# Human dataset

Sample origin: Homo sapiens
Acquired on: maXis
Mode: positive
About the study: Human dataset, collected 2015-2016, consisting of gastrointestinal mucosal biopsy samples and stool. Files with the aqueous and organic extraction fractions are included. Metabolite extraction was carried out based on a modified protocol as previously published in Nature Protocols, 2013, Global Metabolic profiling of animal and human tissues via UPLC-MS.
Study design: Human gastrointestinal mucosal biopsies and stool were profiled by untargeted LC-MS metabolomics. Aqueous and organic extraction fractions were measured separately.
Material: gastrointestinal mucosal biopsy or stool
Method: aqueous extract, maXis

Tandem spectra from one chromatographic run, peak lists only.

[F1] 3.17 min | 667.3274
strong: 622.026 / 623.030
weak: 129.101 / 173.128 / 540.000 / 130.103 / 187.140 / 242.184 / 481.202 / 244.094 / 622.166 / 328.148 / 230.112 / 155.074

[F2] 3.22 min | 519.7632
strong: 198.087 / 129.102 / 141.065 / 159.076 / 120.080 / 276.172 / 131.081 / 216.097 / 246.145 / 241.130 / 133.060
weak: 110.072 / 232.089 / 180.077

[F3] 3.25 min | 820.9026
strong: 342.128 / 413.164 / 360.138 / 640.367 / 298.141 / 213.084 / 136.060 / 431.180 / 606.820 / 241.078 / 195.080 / 169.132 / 361.149 / 641.373

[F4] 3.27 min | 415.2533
strong: 133.085 / 177.111 / 120.082 / 129.104 / 265.167
weak: 136.074 / 185.109 / 157.106 / 213.147 / 119.050 / 120.058 / 323.166 / 334.702 / 266.168

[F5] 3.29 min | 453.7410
strong: 120.080 / 129.101 / 136.075 / 175.118 / 262.118 / 110.069
weak: 205.098 / 143.120 / 241.094 / 183.112 / 121.081 / 172.070 / 283.139 / 159.112

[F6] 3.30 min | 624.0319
strong: 622.029
weak: 540.005 / 477.989 / 558.014 / 393.970

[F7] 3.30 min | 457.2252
strong: 136.074 / 201.124 / 120.080 / 175.119 / 283.143 / 375.199 / 133.085 / 183.111
weak: 202.129 / 358.171 / 137.079 / 138.089 / 102.053 / 127.086

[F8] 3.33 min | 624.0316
strong: 622.029
weak: 540.005 / 477.987 / 558.015 / 475.992

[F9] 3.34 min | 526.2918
strong: 244.167 / 129.101 / 189.086 / 147.111 / 357.246 / 245.168 / 197.164
weak: 290.099 / 185.164 / 215.136 / 499.304 / 217.078 / 171.110 / 207.147

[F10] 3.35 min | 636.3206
strong: 203.100 / 155.081
weak: 204.104 / 185.090 / 127.085 / 110.072 / 389.193 / 340.158 / 172.107 / 633.330 / 283.143 / 474.277 / 212.103 / 445.259

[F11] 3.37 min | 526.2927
strong: 244.165 / 129.102 / 147.112 / 290.097 / 197.164 / 226.155 / 189.086
weak: 130.086 / 203.065 / 245.168 / 187.107 / 157.059 / 215.140 / 217.082

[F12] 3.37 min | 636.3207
strong: 203.102
weak: 155.081 / 318.129 / 204.105 / 127.086 / 185.092 / 235.118 / 226.120 / 340.161 / 283.140 / 172.107 / 266.113 / 223.153 / 502.275

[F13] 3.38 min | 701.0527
strong: 244.165 / 129.102 / 147.112
weak: 217.081 / 291.099 / 512.305 / 101.105 / 185.164 / 679.387 / 521.804 / 570.840 / 345.180 / 197.163 / 242.186

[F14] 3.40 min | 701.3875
strong: 244.165 / 129.099 / 147.113 / 217.080
weak: 226.153 / 464.761 / 521.801 / 314.173 / 215.139 / 115.089 / 381.209 / 575.253 / 144.068 / 122.101

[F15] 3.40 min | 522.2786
strong: 129.101 / 244.165 / 147.113 / 136.075 / 110.071 / 258.141 / 131.083 / 290.101 / 120.078 / 435.248 / 241.130 / 155.084 / 171.112 / 197.163

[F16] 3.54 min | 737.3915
strong: 244.165 / 414.234 / 129.102 / 301.149 / 283.138 / 737.391
weak: 513.302 / 396.224 / 147.112 / 357.249 / 245.170 / 400.219 / 186.123 / 587.232

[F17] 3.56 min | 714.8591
strong: 136.074 / 173.129 / 364.183 / 283.170 / 207.112 / 201.123 / 129.100 / 435.225
weak: 410.716 / 235.108 / 357.174 / 319.161 / 322.143 / 304.125

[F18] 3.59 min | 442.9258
strong: 344.193 / 217.083 / 248.160 / 441.244 / 129.102 / 189.086 / 330.165
weak: 147.112 / 316.197 / 154.050 / 230.149 / 215.140 / 181.133 / 345.195

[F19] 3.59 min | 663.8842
strong: 129.101 / 622.028 / 663.881 / 156.011 / 285.022 / 248.161 / 230.152 / 624.948 / 625.951 / 623.955 / 539.999 / 147.113 / 187.146 / 175.117

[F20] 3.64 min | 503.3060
strong: 133.085 / 177.110 / 120.078 / 129.102 / 130.085 / 127.086 / 159.097 / 209.100 / 136.077 / 110.072 / 157.101 / 221.134 / 213.084 / 339.212

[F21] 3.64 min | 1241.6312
strong: 1241.622 / 129.102 / 226.117 / 244.129 / 374.174 / 227.065 / 1217.930
weak: 756.205 / 373.169 / 470.225 / 748.371 / 931.103 / 356.174 / 775.352

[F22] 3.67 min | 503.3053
strong: 110.069 / 133.086 / 177.111 / 129.101 / 187.144 / 189.083 / 157.094 / 120.080 / 169.132 / 147.114 / 240.136 / 159.090 / 89.058 / 127.086

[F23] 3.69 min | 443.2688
strong: 129.102 / 143.117 / 140.070 / 262.139 / 212.102 / 173.127 / 185.092 / 171.112 / 382.207 / 228.134 / 184.107
weak: 147.112 / 327.201 / 293.158

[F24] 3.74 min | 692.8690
strong: 203.103 / 283.143 / 318.133
weak: 185.093 / 155.083 / 110.071 / 226.119 / 120.080 / 502.282 / 507.262 / 212.138 / 601.356 / 115.087 / 506.771

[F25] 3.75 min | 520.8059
strong: 155.082 / 127.086 / 169.133 / 413.204 / 217.081 / 498.297 / 284.163 / 248.160 / 129.102 / 330.169 / 266.153 / 215.139 / 252.136 / 197.126

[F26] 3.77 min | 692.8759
strong: 203.106
weak: 155.082 / 226.122 / 318.135 / 283.143 / 204.107 / 607.821 / 110.072 / 502.288 / 185.094 / 115.088 / 127.089 / 235.125 / 213.090

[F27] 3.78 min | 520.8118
strong: 413.212 / 197.130 / 127.089 / 155.083 / 169.135 / 330.170 / 187.112 / 217.086 / 110.072 / 385.222 / 147.113 / 129.104 / 226.122 / 395.196

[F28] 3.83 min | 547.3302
strong: 129.102 / 226.117 / 197.128 / 254.150
weak: 207.112 / 133.086 / 187.069 / 234.144 / 154.099 / 141.065 / 231.097 / 130.068 / 357.185 / 456.205

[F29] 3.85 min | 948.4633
strong: 316.114 / 387.151 / 227.065 / 245.076 / 288.119
weak: 301.150 / 317.116 / 388.153 / 486.220 / 286.102 / 258.109 / 228.067 / 129.101 / 159.076

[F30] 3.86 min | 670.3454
strong: 622.029 / 237.123 / 623.025 / 129.104 / 265.119 / 136.073
weak: 226.155 / 352.148 / 192.102 / 540.006 / 152.054 / 173.090 / 173.132 / 163.056

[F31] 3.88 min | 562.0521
strong: 492.289 / 169.133 / 129.101 / 217.079 / 248.160 / 155.080 / 330.167 / 197.126 / 242.114 / 492.795 / 284.155 / 413.203 / 414.204 / 258.140

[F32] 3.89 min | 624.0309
strong: 622.029
weak: 540.005 / 477.988 / 558.014

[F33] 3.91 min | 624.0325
strong: 622.029
weak: 540.005 / 477.988 / 558.015

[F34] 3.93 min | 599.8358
strong: 248.162 / 492.289 / 169.132 / 217.081 / 198.086 / 492.791 / 127.086 / 413.201 / 526.282 / 129.101 / 155.079 / 141.065 / 240.097 / 110.070

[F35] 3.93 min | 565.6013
strong: 129.101 / 240.134 / 213.087 / 226.118 / 344.127 / 201.087
weak: 262.143 / 244.127 / 258.151 / 136.073 / 120.082 / 159.089 / 102.053 / 216.138

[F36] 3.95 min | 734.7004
strong: 129.101 / 226.118 / 558.250 / 169.099 / 155.078 / 226.155 / 578.269 / 175.118 / 447.231 / 102.069 / 706.318 / 185.052 / 243.104 / 299.093

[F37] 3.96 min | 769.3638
strong: 458.186 / 759.409 / 760.421 / 171.076 / 242.111 / 532.285 / 131.079 / 169.131 / 175.117 / 129.103 / 440.173 / 217.080 / 173.090 / 329.142

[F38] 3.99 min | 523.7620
strong: 343.231 / 226.155 / 129.102 / 145.060 / 104.052 / 247.073 / 173.055 / 244.166 / 187.107 / 189.089 / 246.183 / 219.079 / 355.195 / 159.110

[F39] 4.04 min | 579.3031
strong: 129.102 / 226.154 / 173.125 / 187.105 / 227.158 / 215.102 / 110.072 / 472.273 / 136.073 / 387.149 / 173.054 / 148.060 / 256.167
weak: 284.127

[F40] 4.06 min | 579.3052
strong: 226.154 / 129.101 / 472.273 / 387.151 / 187.106 / 302.128 / 215.101 / 120.079 / 227.158 / 325.223 / 473.271
weak: 183.146 / 127.051 / 247.128

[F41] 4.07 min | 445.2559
strong: 143.082 / 213.087 / 110.070 / 187.107 / 129.101 / 173.127 / 185.090 / 283.175 / 191.083 / 246.182 / 223.156 / 226.153 / 215.100 / 147.116

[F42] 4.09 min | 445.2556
strong: 143.081 / 129.101 / 187.107 / 110.071 / 213.086 / 191.084 / 226.153 / 330.127 / 155.082 / 173.128 / 366.173 / 201.121 / 312.153 / 147.113

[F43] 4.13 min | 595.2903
strong: 129.101 / 226.153 / 136.072 / 187.108 / 504.242 / 227.158 / 272.122 / 120.080 / 215.102 / 407.192 / 173.126 / 312.153 / 213.085 / 175.117

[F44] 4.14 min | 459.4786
strong: 110.070 / 136.075 / 237.123 / 235.117 / 120.080 / 207.123 / 166.060 / 174.089
weak: 147.112 / 285.132 / 192.100 / 257.139 / 225.100 / 195.088

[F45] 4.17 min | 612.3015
strong: 237.123 / 235.120 / 265.118 / 110.071 / 120.080
weak: 166.060 / 147.112 / 130.087 / 207.122 / 238.125 / 136.076 / 589.320 / 129.102 / 257.137

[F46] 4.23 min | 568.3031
strong: 136.076 / 226.154 / 471.327 / 201.123 / 129.102 / 221.091 / 217.082 / 365.193
weak: 325.223 / 254.158 / 343.161 / 431.176 / 173.127 / 396.254

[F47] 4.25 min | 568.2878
strong: 129.098 / 136.072 / 226.149 / 219.074 / 152.050 / 272.119 / 106.045 / 173.121 / 201.116 / 189.082 / 181.086 / 143.077 / 104.048 / 159.070

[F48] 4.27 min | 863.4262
strong: 173.123 / 201.117 / 272.153 / 373.199 / 173.087 / 453.232 / 325.177 / 243.102 / 202.119 / 199.105 / 183.144 / 228.129
weak: 183.108 / 342.202

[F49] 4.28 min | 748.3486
strong: 203.094
weak: 396.206 / 318.115 / 226.108 / 283.129 / 564.250 / 204.096 / 172.100 / 185.082 / 730.354 / 507.237 / 155.074 / 213.077 / 502.256

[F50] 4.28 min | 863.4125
strong: 173.121 / 201.114 / 272.148 / 183.141 / 373.192 / 243.097 / 325.172 / 173.084 / 453.225
weak: 171.104 / 101.065 / 211.134 / 129.098 / 212.092

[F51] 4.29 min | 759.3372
strong: 203.093 / 759.338
weak: 658.292 / 459.696 / 459.194 / 658.795 / 445.198 / 507.232 / 564.257 / 318.114 / 515.736 / 283.127 / 396.208 / 411.129

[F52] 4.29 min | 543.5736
strong: 156.068 / 284.126 / 215.128 / 256.132 / 129.096 / 159.085 / 197.118 / 275.112 / 243.124 / 201.112 / 110.066 / 526.241 / 197.092 / 226.141

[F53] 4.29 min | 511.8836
strong: 453.180 / 453.680 / 203.094 / 197.120 / 467.677 / 225.113 / 129.096 / 467.180 / 445.174 / 463.241 / 172.099 / 201.113 / 349.163 / 384.655

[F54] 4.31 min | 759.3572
strong: 203.098 / 759.357 / 459.208 / 658.808
weak: 396.216 / 515.745 / 204.101 / 658.309 / 283.135 / 172.106 / 318.125 / 516.251 / 586.250 / 129.100

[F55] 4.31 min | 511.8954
strong: 155.078 / 453.191 / 129.097 / 110.069 / 197.125 / 226.118 / 463.260 / 225.119 / 283.132 / 366.208 / 201.119 / 115.083 / 127.086 / 373.690

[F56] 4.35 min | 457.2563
strong: 143.080 / 213.086 / 110.070 / 251.148 / 226.154 / 283.174 / 120.080 / 129.102 / 201.125 / 265.163 / 235.107 / 212.115
weak: 130.085 / 155.081

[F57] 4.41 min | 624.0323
strong: 622.028
weak: 540.006 / 477.988 / 558.015 / 475.993 / 393.970

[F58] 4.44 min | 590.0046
strong: 213.085 / 129.101 / 201.122 / 185.092 / 441.199 / 226.153 / 104.052 / 155.078 / 173.128 / 283.180 / 183.111 / 326.167 / 143.079 / 191.087

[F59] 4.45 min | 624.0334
strong: 622.029
weak: 540.005 / 477.988 / 558.016

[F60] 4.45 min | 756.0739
strong: 185.092 / 298.175 / 243.133 / 201.126 / 157.097 / 120.078 / 397.241 / 237.138 / 136.077 / 227.103 / 359.149 / 169.093 / 215.137 / 622.026

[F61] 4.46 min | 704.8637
strong: 231.097 / 116.069 / 226.118 / 127.085 / 110.073 / 283.139 / 155.078 / 564.276 / 284.139 / 213.086 / 172.109 / 672.385 / 251.152 / 225.118

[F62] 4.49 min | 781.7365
strong: 214.118 / 285.154 / 498.267 / 427.230 / 311.171 / 569.299 / 240.135 / 218.113 / 356.191 / 147.074 / 382.208 / 143.082 / 173.091 / 286.155

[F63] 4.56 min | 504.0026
strong: 110.069 / 156.076 / 272.135 / 284.138 / 486.267 / 256.142 / 240.097 / 225.099 / 159.090 / 125.070 / 487.259 / 132.079 / 183.123 / 213.085

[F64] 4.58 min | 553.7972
strong: 244.166 / 129.102 / 110.070 / 217.131 / 201.121 / 104.051 / 245.129 / 488.274 / 136.073 / 200.137 / 531.330 / 130.091 / 359.220 / 157.097

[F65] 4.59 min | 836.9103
strong: 216.097 / 344.153 / 156.076 / 110.070 / 129.102 / 181.059 / 101.072 / 120.079 / 605.277 / 213.084 / 284.127 / 199.071 / 169.096 / 327.127

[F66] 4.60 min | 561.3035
strong: 188.070 / 237.133 / 146.059 / 129.101 / 159.090 / 205.098 / 166.060 / 220.107 / 110.071
weak: 189.071 / 451.266 / 226.152 / 350.219 / 209.139

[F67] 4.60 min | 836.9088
strong: 216.098 / 257.121 / 101.070 / 185.088 / 327.123 / 452.200 / 120.078 / 171.109 / 156.075 / 178.095 / 275.124 / 337.187 / 213.084 / 231.063

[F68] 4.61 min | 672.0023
strong: 129.101 / 156.077 / 110.071 / 213.086 / 216.096 / 380.170 / 226.151 / 147.076 / 187.107 / 605.274 / 233.124 / 211.145 / 169.094 / 272.178

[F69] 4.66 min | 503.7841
strong: 129.102 / 175.119 / 130.106 / 197.129 / 217.081 / 169.133 / 226.150 / 186.127 / 127.086 / 230.151 / 216.137 / 304.159 / 155.080 / 330.162

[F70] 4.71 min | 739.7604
strong: 568.344 / 129.101 / 569.345 / 256.161 / 143.080 / 201.104 / 226.155 / 197.129 / 547.836 / 275.170 / 355.198 / 110.070 / 120.076 / 136.074

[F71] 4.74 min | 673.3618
strong: 129.102 / 173.127 / 244.166 / 110.071 / 155.083 / 227.102 / 200.136 / 243.136 / 169.095 / 156.077 / 120.078 / 136.072 / 201.122 / 226.154

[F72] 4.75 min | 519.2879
strong: 516.783 / 516.283 / 517.284 / 129.100 / 110.071 / 209.140 / 138.030 / 160.044 / 120.079 / 155.082
weak: 147.037 / 175.118 / 136.076 / 296.152

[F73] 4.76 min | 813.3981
strong: 216.097 / 344.155 / 213.086 / 605.279 / 284.127 / 156.077 / 105.065
weak: 181.059 / 324.118 / 256.144 / 199.069 / 275.125 / 110.071 / 293.136

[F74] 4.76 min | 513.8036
strong: 177.112 / 144.076 / 201.123 / 129.101 / 133.083 / 111.076 / 195.093 / 120.079 / 153.105 / 284.117 / 110.072 / 226.152 / 221.137 / 472.187

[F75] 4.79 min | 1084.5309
strong: 216.097 / 344.156 / 1084.524 / 101.070 / 627.270 / 327.129 / 156.075 / 605.275
weak: 199.069 / 233.123 / 188.104 / 217.099 / 694.334 / 293.132

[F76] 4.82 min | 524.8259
strong: 133.084 / 177.112 / 102.067 / 201.123 / 213.084 / 124.081 / 226.156
weak: 199.108 / 146.093 / 120.079 / 110.071 / 155.099 / 294.188 / 187.105

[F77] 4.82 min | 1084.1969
strong: 216.096 / 344.157 / 1084.196 / 156.076 / 327.126 / 380.164 / 105.064 / 395.153 / 101.069 / 700.362 / 272.179 / 694.325 / 198.087 / 606.278

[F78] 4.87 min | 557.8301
strong: 133.086 / 177.110 / 144.075 / 166.089 / 129.101 / 221.138 / 155.098 / 175.095 / 120.080 / 210.118
weak: 213.088 / 243.116 / 551.300 / 188.103

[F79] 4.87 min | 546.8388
strong: 133.085 / 177.111 / 102.067 / 144.076 / 166.090
weak: 221.139 / 479.243 / 120.080 / 155.096 / 166.060 / 129.102 / 173.126 / 168.105 / 185.091

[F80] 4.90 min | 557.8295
strong: 144.076 / 177.113 / 133.084 / 200.136 / 129.101 / 213.088 / 201.125 / 166.067 / 233.069 / 157.056 / 173.092 / 183.149 / 460.247 / 166.088

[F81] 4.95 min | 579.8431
strong: 133.086 / 215.138 / 256.144 / 243.132 / 284.138 / 110.070 / 166.089 / 156.076 / 177.112 / 221.135 / 144.077 / 159.090 / 397.224 / 380.167

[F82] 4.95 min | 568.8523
strong: 133.085 / 120.080 / 177.111 / 129.102 / 136.073 / 110.071 / 144.076 / 529.261 / 480.212 / 201.120 / 238.130 / 226.157 / 223.154 / 185.093

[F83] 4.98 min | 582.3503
strong: 133.085 / 177.111 / 102.067 / 124.079 / 129.101
weak: 110.070 / 181.096 / 155.099 / 201.122 / 213.087 / 147.114 / 199.106 / 159.092 / 183.113

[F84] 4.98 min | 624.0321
strong: 622.029
weak: 540.005 / 477.988 / 558.015

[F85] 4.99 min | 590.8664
strong: 133.086 / 177.111 / 221.137 / 155.098
weak: 144.076 / 102.065 / 188.105 / 129.101 / 166.090 / 124.079 / 146.092 / 265.165 / 168.106 / 134.087

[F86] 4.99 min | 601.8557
strong: 133.085 / 177.112 / 144.077 / 166.089 / 188.102 / 221.138
weak: 210.113 / 124.078 / 175.097 / 178.115 / 129.101 / 375.203 / 226.155 / 134.089

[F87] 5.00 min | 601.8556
strong: 177.113 / 133.085 / 166.087 / 144.076 / 155.095 / 221.137 / 188.101
weak: 210.113 / 134.087 / 129.102 / 213.085 / 173.129 / 136.074 / 120.079

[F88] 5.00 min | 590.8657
strong: 133.086 / 177.112 / 144.075 / 134.090 / 129.101 / 188.102 / 110.070 / 221.139
weak: 102.066 / 309.185 / 187.106 / 213.085 / 234.121 / 243.133

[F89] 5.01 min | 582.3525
strong: 133.086 / 102.065 / 129.102 / 177.111 / 226.151 / 185.092 / 155.097 / 238.125 / 201.123 / 183.080 / 229.118 / 256.143 / 110.069
weak: 558.023

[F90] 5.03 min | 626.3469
strong: 626.346 / 623.032
weak: 133.085 / 177.112 / 144.075 / 166.089 / 624.033 / 221.139 / 541.008 / 542.006 / 188.102 / 623.340 / 623.837 / 622.028

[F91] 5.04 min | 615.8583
strong: 133.085 / 177.111 / 144.076 / 221.137 / 166.089
weak: 188.103 / 201.122 / 102.066 / 175.095 / 124.079 / 284.136 / 146.092 / 283.174 / 129.101
